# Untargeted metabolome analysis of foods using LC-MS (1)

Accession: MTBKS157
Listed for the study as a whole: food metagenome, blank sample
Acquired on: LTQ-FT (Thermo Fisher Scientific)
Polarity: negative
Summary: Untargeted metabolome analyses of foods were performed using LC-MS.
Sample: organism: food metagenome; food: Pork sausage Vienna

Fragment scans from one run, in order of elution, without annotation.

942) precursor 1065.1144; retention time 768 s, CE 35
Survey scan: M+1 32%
peaks = [(312.973,3),(347.143,13),(427.110,8),(431.136,3),(449.043,67),(529.021,7),(695.070,8),(717.095,100),(797.074,28)]

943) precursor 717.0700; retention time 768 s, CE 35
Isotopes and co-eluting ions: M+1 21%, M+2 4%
peaks = [(313.056,4),(347.139,20),(431.115,5),(449.027,100)]

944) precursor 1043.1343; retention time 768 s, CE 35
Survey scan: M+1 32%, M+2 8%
peaks = [(347.107,15),(348.122,4),(427.188,13),(428.146,2),(695.159,66),(696.183,100),(774.843,3)]

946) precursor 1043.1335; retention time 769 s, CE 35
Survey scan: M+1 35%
peaks = [(347.154,11),(427.073,9),(695.108,100)]

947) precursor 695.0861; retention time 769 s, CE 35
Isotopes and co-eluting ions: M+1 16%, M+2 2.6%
peaks = [(329.097,2),(347.058,100),(348.098,7),(427.053,54),(428.156,4)]

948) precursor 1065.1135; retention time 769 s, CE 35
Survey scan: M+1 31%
peaks = [(313.069,2),(347.152,13),(427.144,9),(431.089,2),(449.115,71),(529.126,5),(695.128,8),(717.157,100),(797.099,26)]

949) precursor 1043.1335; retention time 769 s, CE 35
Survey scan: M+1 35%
peaks = [(347.115,18),(348.157,9),(427.072,8),(428.339,4),(559.317,3),(695.074,76),(696.164,100)]

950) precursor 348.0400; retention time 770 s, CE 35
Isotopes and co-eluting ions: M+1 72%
peaks = [(151.025,5),(193.081,3),(210.986,100),(211.999,9)]

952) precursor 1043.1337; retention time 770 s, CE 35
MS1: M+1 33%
peaks = [(347.042,14),(348.102,5),(427.041,11),(428.108,6),(695.118,78),(696.117,100)]

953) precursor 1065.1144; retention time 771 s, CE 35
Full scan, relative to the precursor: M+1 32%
peaks = [(347.030,16),(348.129,8),(427.094,14),(449.043,70),(450.118,32),(696.206,9),(717.144,100),(718.188,73),(797.030,19),(798.085,19)]

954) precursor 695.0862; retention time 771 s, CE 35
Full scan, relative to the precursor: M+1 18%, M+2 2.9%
peaks = [(329.108,3),(330.133,2),(347.081,100),(348.096,80),(349.044,87),(427.077,31),(428.117,38),(429.143,53)]

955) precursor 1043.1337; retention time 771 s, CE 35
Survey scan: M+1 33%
peaks = [(347.090,20),(348.177,5),(349.088,5),(427.054,8),(428.272,5),(429.248,11),(695.232,67),(696.245,47),(697.173,100),(777.059,15)]

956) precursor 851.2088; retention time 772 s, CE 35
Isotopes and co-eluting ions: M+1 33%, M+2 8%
peaks = [(347.159,100),(455.352,6),(583.141,7),(753.379,8)]

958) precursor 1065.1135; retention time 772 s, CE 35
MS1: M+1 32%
peaks = [(347.138,11),(427.056,9),(449.074,67),(450.189,9),(529.039,5),(695.068,9),(717.053,100),(718.170,32),(796.970,26),(797.984,10)]

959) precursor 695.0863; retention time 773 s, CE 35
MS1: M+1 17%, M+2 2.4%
peaks = [(211.094,2),(329.114,3),(347.092,100),(348.129,77),(349.104,73),(427.078,40),(428.059,34),(429.078,47)]

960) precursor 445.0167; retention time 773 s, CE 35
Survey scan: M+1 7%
peaks = [(347.066,100)]

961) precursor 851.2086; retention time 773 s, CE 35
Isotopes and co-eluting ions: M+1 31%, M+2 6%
peaks = [(347.188,100),(447.156,9),(564.961,27),(582.971,85),(804.626,7),(815.000,14)]

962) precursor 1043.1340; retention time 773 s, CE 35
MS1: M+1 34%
peaks = [(347.239,7),(349.047,6),(428.298,9),(695.267,14),(696.023,44),(697.113,100),(759.065,27),(776.766,20),(946.915,8),(1027.180,3)]

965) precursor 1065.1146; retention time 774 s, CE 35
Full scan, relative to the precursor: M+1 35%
peaks = [(347.153,16),(427.253,11),(449.057,60),(450.129,33),(529.088,8),(696.142,8),(717.073,65),(718.055,100),(796.972,21),(797.989,17)]

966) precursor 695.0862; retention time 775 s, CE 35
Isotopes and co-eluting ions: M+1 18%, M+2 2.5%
peaks = [(211.037,2),(329.109,3),(330.032,2),(347.086,100),(348.082,80),(349.076,49),(427.068,45),(428.081,40),(429.059,31)]

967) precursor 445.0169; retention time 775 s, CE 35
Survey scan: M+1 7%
peaks = [(347.057,100)]

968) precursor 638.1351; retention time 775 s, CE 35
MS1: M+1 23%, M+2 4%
peaks = [(347.087,100)]

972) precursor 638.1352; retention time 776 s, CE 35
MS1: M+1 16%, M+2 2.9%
peaks = [(347.139,100)]

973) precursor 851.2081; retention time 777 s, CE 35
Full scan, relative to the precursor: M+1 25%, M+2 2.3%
peaks = [(347.092,100),(583.035,3)]

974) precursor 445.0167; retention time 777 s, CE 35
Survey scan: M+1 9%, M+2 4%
peaks = [(347.066,100),(369.071,2)]

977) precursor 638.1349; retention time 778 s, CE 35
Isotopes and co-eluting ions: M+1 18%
peaks = [(347.187,100)]

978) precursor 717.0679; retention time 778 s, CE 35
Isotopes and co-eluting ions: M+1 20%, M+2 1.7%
peaks = [(313.120,3),(347.100,16),(431.047,3),(449.074,100),(450.130,6)]

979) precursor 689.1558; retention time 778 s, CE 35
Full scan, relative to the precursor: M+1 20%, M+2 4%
peaks = [(347.037,100),(348.257,68),(421.946,6),(463.189,6),(487.743,6),(498.801,7),(554.980,11),(647.624,6),(654.161,19),(672.334,14)]

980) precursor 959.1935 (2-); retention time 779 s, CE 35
peaks = [(482.101,6),(593.351,2),(611.120,100),(690.922,15),(861.015,4),(941.160,2),(1892.404,4)]

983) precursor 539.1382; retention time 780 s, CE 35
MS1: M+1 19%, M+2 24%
peaks = [(160.948,14),(179.004,7),(221.077,5),(280.901,6),(341.170,11),(347.209,9),(383.212,12),(425.114,21),(443.134,11),(503.264,100)]

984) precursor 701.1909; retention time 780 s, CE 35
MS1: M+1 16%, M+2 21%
peaks = [(280.979,6),(341.020,41),(383.185,28),(425.044,32),(442.969,28),(502.945,36),(545.252,73),(587.101,88),(605.067,21),(665.168,100)]

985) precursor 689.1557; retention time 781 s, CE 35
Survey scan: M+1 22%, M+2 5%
peaks = [(347.081,100),(348.065,48),(651.988,2),(671.763,3)]

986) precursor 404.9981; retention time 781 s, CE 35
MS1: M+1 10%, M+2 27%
peaks = [(369.061,100)]

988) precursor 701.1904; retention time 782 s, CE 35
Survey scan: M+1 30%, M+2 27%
peaks = [(280.808,8),(340.908,41),(383.258,25),(425.105,33),(442.889,34),(503.016,38),(545.248,63),(587.148,81),(605.018,24),(665.220,100)]

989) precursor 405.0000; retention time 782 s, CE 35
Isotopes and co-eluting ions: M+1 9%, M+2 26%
peaks = [(345.194,3),(369.071,100)]

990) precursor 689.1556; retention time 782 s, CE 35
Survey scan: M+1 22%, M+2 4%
peaks = [(347.088,100),(348.160,30),(654.107,2)]

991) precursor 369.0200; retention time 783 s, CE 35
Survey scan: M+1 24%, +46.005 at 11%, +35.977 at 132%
peaks = [(134.943,16),(138.982,7),(192.906,37),(211.029,100),(214.923,8),(236.987,7),(254.961,7),(283.201,9),(296.990,8),(351.048,38)]

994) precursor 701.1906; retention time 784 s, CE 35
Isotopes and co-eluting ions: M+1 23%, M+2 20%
peaks = [(280.883,6),(341.037,36),(383.185,19),(425.097,36),(442.984,24),(503.070,38),(545.213,62),(587.084,57),(605.149,14),(665.170,100)]

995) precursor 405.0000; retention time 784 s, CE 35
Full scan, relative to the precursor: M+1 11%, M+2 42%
peaks = [(345.127,3),(369.074,100)]

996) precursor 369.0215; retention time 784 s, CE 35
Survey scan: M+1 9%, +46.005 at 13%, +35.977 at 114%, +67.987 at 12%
peaks = [(135.019,15),(138.980,11),(192.935,39),(210.945,100),(214.990,6),(236.994,10),(255.029,9),(283.194,22),(297.109,5),(351.109,37)]

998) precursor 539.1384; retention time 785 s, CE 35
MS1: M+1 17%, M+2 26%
peaks = [(161.018,14),(178.996,7),(341.068,13),(383.205,10),(425.027,25),(426.108,8),(443.001,12),(503.242,100),(504.314,36),(505.266,32)]

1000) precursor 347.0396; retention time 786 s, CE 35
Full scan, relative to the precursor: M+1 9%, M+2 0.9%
peaks = [(150.891,5),(193.021,2),(211.050,100)]

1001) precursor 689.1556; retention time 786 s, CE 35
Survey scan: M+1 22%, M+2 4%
peaks = [(347.101,100)]

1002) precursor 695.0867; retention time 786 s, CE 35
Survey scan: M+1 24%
peaks = [(329.119,3),(347.072,100),(427.042,47)]

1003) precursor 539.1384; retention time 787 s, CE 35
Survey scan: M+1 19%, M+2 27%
peaks = [(160.919,13),(178.952,10),(340.988,16),(341.924,10),(383.123,12),(425.061,21),(442.918,12),(503.193,100),(504.212,51),(505.173,26)]

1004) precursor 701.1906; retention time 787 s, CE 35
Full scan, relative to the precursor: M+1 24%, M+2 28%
peaks = [(341.018,45),(383.272,34),(425.027,44),(442.917,40),(502.966,40),(545.301,54),(587.129,74),(665.172,100),(666.199,57),(667.205,37)]

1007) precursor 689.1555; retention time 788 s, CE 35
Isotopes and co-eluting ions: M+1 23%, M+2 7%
peaks = [(347.022,100),(652.906,2)]

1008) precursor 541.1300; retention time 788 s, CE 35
peaks = [(160.998,13),(179.017,7),(280.917,8),(340.899,13),(383.206,13),(425.047,21),(442.971,11),(503.245,100),(504.311,26),(505.172,24)]

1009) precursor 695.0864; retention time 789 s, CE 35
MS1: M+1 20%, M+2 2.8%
peaks = [(329.133,4),(347.053,100),(427.103,44),(658.773,2)]

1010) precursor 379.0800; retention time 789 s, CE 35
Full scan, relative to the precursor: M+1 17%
peaks = [(161.069,25),(178.952,9),(216.977,9),(262.912,5),(280.897,5),(306.214,5),(341.160,100),(342.122,28),(343.113,9),(360.838,4)]

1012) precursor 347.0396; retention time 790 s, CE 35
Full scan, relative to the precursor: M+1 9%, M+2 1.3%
peaks = [(134.934,2),(150.882,5),(192.943,3),(211.053,100)]

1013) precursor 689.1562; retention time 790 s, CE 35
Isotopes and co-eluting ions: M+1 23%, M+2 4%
peaks = [(347.070,100),(652.726,3)]

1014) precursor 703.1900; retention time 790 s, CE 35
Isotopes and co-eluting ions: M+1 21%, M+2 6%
peaks = [(340.910,49),(383.144,35),(503.006,52),(545.333,70),(546.253,40),(587.153,76),(588.211,40),(665.190,100),(666.230,73),(667.161,39)]

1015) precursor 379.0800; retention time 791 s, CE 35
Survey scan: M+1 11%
peaks = [(161.060,29),(162.048,5),(178.952,11),(217.076,7),(221.102,3),(262.881,5),(280.902,9),(341.156,100),(342.142,34),(343.221,12)]

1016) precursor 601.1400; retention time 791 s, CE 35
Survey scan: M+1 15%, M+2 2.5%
peaks = [(221.087,13),(258.177,17),(341.074,15),(383.297,42),(425.358,13),(438.966,21),(503.204,100),(541.187,26),(565.037,13),(583.325,35)]

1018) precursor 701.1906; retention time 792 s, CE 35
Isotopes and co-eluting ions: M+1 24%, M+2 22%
peaks = [(340.972,27),(383.207,27),(442.958,33),(502.930,27),(545.257,51),(587.150,51),(588.159,32),(665.186,100),(666.286,71),(667.220,28)]

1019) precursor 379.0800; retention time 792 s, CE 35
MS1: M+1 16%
peaks = [(161.046,28),(162.046,4),(178.980,12),(217.053,9),(221.011,3),(263.000,5),(280.985,7),(341.144,100),(342.129,27),(343.198,9)]

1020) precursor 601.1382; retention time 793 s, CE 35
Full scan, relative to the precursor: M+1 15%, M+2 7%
peaks = [(221.045,14),(258.204,14),(280.850,11),(341.057,9),(383.185,22),(425.104,21),(439.180,26),(503.180,100),(564.999,14),(583.267,32)]

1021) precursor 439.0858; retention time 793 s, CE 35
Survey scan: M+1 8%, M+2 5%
peaks = [(161.077,61),(259.050,56),(292.241,35),(302.938,100),(341.286,45),(379.293,38),(400.815,40),(403.235,42),(420.170,65),(421.023,64)]

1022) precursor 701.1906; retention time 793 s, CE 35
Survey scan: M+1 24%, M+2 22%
peaks = [(340.891,22),(383.253,25),(442.982,24),(502.900,23),(545.236,40),(587.153,52),(588.217,24),(605.054,22),(665.244,100),(666.255,31)]

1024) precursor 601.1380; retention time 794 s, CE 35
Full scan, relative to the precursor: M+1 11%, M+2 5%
peaks = [(221.023,17),(258.983,18),(340.772,12),(383.156,23),(425.113,26),(439.205,28),(503.276,100),(541.170,16),(565.050,20),(583.175,59)]

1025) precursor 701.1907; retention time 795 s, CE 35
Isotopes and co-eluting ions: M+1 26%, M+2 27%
peaks = [(341.065,27),(383.257,19),(425.034,22),(442.965,24),(502.985,35),(545.215,42),(587.132,58),(605.035,26),(665.156,100),(666.343,18)]

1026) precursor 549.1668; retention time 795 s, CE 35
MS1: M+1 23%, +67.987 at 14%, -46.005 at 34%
peaks = [(160.917,4),(341.039,9),(368.961,6),(425.056,3),(442.915,7),(451.290,2),(503.175,100),(512.962,3),(531.145,5),(532.004,4)]

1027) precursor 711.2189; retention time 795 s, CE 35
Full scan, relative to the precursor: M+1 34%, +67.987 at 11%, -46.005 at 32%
peaks = [(344.185,4),(369.083,100),(467.027,3),(525.186,2),(574.142,2),(657.146,2),(665.079,12),(667.172,2),(672.787,3),(675.060,12)]

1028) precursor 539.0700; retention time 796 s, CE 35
peaks = [(161.032,9),(178.966,6),(221.026,5),(280.944,7),(341.141,11),(347.095,45),(383.174,10),(425.096,16),(503.272,100),(520.803,8)]

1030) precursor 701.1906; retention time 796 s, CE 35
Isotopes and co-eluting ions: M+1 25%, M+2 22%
peaks = [(341.101,23),(383.205,17),(425.031,21),(442.949,27),(502.932,30),(545.236,35),(587.168,57),(605.061,22),(665.247,100),(666.273,19)]

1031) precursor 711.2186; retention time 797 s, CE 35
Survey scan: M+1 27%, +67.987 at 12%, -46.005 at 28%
peaks = [(369.054,100),(522.179,2),(536.678,2),(605.292,2),(613.076,6),(664.893,21),(673.156,2),(674.980,12),(692.412,3),(693.391,2)]

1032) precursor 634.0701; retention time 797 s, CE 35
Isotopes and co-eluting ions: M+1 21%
peaks = [(210.901,11),(287.017,20),(305.050,42),(326.093,11),(328.188,36),(367.149,14),(451.052,10),(499.110,100),(522.138,23),(598.093,10)]

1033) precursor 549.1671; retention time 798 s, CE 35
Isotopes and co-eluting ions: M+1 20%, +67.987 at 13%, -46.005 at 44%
peaks = [(340.946,11),(369.198,4),(443.080,12),(451.196,3),(484.827,3),(503.278,100),(511.072,3),(512.961,4),(530.619,8),(531.268,4)]

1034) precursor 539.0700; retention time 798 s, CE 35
peaks = [(161.069,9),(179.004,6),(281.009,7),(340.986,15),(347.014,36),(383.264,11),(425.044,19),(442.954,9),(503.235,100),(520.790,8)]

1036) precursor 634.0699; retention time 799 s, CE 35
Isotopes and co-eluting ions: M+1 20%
peaks = [(211.068,11),(287.005,18),(305.049,38),(328.132,32),(367.082,10),(385.100,12),(451.014,10),(499.063,100),(522.116,22),(598.004,13)]

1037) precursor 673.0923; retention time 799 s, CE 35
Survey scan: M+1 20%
peaks = [(325.987,17),(328.113,21),(344.143,42),(408.094,10),(424.056,19),(490.147,10),(522.130,45),(538.175,100),(541.133,12),(636.311,9)]

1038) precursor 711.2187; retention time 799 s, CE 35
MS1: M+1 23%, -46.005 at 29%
peaks = [(366.063,5),(369.051,100),(387.081,4),(525.902,6),(534.940,4),(560.180,5),(649.343,5),(665.069,27),(673.051,5),(674.966,16)]

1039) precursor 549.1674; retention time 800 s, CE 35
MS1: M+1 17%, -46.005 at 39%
peaks = [(323.004,3),(340.894,9),(369.219,6),(393.388,5),(429.258,5),(502.611,13),(503.242,100),(510.935,14),(512.979,21),(530.968,9)]

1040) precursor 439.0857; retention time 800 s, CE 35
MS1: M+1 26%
peaks = [(160.999,30),(174.986,41),(208.093,22),(232.097,19),(259.095,18),(277.156,22),(302.898,45),(367.225,84),(420.100,100),(421.032,49)]

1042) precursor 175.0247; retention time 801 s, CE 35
peaks = [(70.965,7),(84.915,4),(86.920,2),(100.989,3),(112.993,8),(114.953,100),(126.949,2),(130.846,4)]

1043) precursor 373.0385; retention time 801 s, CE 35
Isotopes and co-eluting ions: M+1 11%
peaks = [(114.888,4),(174.967,100),(197.005,15),(271.071,2),(313.066,13),(324.990,2)]

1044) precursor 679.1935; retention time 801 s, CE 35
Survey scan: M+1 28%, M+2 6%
peaks = [(294.179,17),(328.045,100),(335.189,18),(336.158,23),(373.273,17),(411.168,26),(429.184,15),(503.059,51),(634.661,21),(661.256,19)]

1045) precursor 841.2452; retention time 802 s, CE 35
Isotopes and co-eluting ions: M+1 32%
peaks = [(321.244,21),(335.197,30),(336.292,35),(501.779,25),(523.619,30),(594.303,44),(640.702,13),(712.504,100),(780.695,7),(824.437,29)]

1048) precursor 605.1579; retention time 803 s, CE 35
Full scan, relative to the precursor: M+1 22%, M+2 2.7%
peaks = [(175.034,100),(306.977,8),(335.202,5),(336.214,8),(385.286,3),(428.082,3),(429.284,19),(545.407,6),(560.720,5),(587.411,16)]

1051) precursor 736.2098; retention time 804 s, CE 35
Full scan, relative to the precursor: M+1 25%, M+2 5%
peaks = [(254.083,4),(267.123,3),(272.125,6),(305.006,15),(306.187,100),(328.083,2),(429.237,6),(468.256,2),(591.253,9),(718.417,10)]

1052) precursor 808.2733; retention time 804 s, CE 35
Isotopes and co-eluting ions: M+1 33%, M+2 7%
peaks = [(377.928,8),(429.213,11),(443.145,10),(566.299,7),(598.375,7),(604.315,7),(604.990,33),(631.958,100),(633.431,11),(748.021,26)]

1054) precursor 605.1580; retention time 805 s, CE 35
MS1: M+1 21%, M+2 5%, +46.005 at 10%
peaks = [(175.052,17),(272.143,25),(335.196,25),(469.920,26),(489.282,32),(525.554,24),(560.084,64),(569.574,35),(586.282,65),(587.294,100)]

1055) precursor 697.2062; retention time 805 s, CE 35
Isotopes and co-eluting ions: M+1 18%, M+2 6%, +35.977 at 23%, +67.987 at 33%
peaks = [(267.180,4),(429.179,100)]

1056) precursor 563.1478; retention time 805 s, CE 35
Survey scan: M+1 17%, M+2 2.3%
peaks = [(429.151,100),(519.398,2)]

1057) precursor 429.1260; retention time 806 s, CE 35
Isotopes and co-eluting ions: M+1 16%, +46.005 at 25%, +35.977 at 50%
peaks = [(135.013,100)]

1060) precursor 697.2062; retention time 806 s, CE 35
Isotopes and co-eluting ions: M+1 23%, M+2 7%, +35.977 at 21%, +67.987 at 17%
peaks = [(267.133,5),(429.185,100)]

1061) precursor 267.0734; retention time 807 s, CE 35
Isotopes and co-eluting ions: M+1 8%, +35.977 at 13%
peaks = [(134.949,100)]

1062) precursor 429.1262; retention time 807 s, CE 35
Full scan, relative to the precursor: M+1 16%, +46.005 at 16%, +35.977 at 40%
peaks = [(135.013,100)]

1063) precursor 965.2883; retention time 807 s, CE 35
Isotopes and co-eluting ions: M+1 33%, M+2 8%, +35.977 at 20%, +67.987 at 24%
peaks = [(531.317,31),(591.355,48),(668.412,29),(849.606,22),(857.290,74),(877.337,100),(902.543,40),(920.817,39),(929.544,56),(946.541,77)]

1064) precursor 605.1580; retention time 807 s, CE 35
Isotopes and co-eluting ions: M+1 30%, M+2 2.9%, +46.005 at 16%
peaks = [(335.197,32),(344.397,17),(503.056,17),(516.317,24),(542.328,23),(560.319,100),(561.572,17),(572.279,18),(586.210,65),(587.254,60)]

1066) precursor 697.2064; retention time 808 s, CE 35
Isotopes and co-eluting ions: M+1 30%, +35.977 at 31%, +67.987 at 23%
peaks = [(267.108,5),(429.143,100)]

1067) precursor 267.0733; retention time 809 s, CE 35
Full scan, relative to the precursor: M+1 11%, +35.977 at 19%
peaks = [(134.930,100)]

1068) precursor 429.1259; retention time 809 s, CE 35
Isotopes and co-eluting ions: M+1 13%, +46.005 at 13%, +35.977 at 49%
peaks = [(134.924,100)]

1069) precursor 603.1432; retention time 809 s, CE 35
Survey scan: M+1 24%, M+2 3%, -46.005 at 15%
peaks = [(172.990,5),(335.197,100),(426.481,5),(429.303,8),(541.258,5),(558.421,16),(559.408,42),(567.219,7),(584.387,46),(585.290,20)]

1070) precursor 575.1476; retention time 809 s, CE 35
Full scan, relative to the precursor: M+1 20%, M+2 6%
peaks = [(267.102,50),(268.219,25),(325.323,14),(328.158,16),(429.276,100),(530.259,23),(531.434,15),(539.265,27),(556.378,60),(557.404,40)]

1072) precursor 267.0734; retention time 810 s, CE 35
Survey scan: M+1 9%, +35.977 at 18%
peaks = [(134.933,100)]

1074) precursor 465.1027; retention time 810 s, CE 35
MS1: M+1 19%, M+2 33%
peaks = [(429.204,100)]

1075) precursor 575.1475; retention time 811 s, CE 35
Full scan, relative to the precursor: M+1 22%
peaks = [(267.200,35),(268.039,27),(305.120,28),(306.281,19),(328.198,31),(429.156,100),(530.918,27),(539.124,31),(556.199,59),(557.199,57)]

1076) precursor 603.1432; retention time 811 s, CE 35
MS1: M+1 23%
peaks = [(173.032,10),(335.107,100),(429.243,6),(518.164,2),(559.311,3),(565.217,2),(567.132,3),(584.329,8)]

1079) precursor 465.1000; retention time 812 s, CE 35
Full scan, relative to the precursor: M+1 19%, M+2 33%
peaks = [(429.277,100)]

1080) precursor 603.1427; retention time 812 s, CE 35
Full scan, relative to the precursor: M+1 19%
peaks = [(172.983,11),(335.133,100),(429.175,8),(504.206,3),(545.395,2),(559.275,4),(567.103,5),(572.155,2),(584.390,9),(585.260,3)]

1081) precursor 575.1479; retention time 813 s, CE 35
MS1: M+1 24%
peaks = [(233.097,26),(267.174,35),(268.078,24),(306.175,20),(346.964,37),(401.193,25),(429.190,100),(477.138,24),(539.029,25),(556.736,47)]

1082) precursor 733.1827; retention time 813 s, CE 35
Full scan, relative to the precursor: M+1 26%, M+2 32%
peaks = [(303.097,60),(328.299,49),(464.509,48),(465.244,57),(504.770,51),(574.374,53),(583.911,50),(697.101,88),(714.358,100),(715.261,88)]

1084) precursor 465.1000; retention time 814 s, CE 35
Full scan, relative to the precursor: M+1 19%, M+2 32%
peaks = [(429.182,100)]

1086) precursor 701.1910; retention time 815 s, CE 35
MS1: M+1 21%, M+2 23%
peaks = [(341.059,15),(383.266,9),(425.133,21),(442.858,19),(503.085,16),(545.189,30),(587.198,41),(605.037,16),(655.019,3),(665.196,100)]

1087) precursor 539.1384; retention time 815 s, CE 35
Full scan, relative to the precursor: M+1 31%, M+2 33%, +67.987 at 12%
peaks = [(160.996,13),(178.996,6),(221.046,3),(262.767,2),(280.895,6),(341.050,16),(383.083,11),(425.120,18),(442.949,9),(503.251,100)]

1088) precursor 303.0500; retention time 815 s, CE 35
peaks = [(267.103,100),(285.208,16)]

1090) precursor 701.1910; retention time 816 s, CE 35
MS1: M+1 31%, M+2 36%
peaks = [(340.968,19),(383.263,12),(425.099,18),(443.067,20),(503.098,21),(545.219,34),(587.255,42),(605.092,18),(664.730,6),(665.337,100)]

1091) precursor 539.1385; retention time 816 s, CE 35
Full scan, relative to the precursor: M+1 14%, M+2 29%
peaks = [(161.028,10),(178.978,4),(221.055,3),(280.990,6),(341.017,12),(383.212,10),(425.149,19),(442.915,9),(503.233,100),(521.178,3)]

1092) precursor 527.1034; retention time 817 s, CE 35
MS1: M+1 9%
peaks = [(304.047,2),(429.200,100),(508.964,3)]

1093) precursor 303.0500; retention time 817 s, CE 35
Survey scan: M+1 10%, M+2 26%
peaks = [(267.056,100),(285.103,15)]

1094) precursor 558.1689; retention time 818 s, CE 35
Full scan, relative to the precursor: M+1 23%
peaks = [(267.209,3),(346.231,3),(429.220,100)]

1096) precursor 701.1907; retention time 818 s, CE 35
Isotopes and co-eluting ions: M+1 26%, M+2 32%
peaks = [(340.926,12),(383.219,13),(425.127,15),(442.976,16),(503.131,15),(545.247,37),(587.156,39),(605.027,13),(654.331,5),(665.214,100)]

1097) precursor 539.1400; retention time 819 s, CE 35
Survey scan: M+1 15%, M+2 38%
peaks = [(161.050,9),(178.882,7),(221.179,3),(263.041,2),(280.902,5),(341.059,15),(383.242,11),(425.015,22),(442.924,9),(503.192,100)]

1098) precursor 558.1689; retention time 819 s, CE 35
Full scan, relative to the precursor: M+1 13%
peaks = [(267.152,2),(346.129,3),(429.142,100)]

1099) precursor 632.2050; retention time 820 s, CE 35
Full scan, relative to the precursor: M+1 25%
peaks = [(221.145,5),(281.034,7),(323.029,5),(341.055,17),(383.154,13),(425.033,17),(443.183,7),(503.188,100),(594.120,2),(596.118,11)]

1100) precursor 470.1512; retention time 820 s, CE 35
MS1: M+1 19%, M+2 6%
peaks = [(161.037,56),(179.019,37),(221.167,11),(262.996,8),(280.904,20),(341.049,100),(402.194,5),(412.120,8),(434.098,8),(452.096,14)]
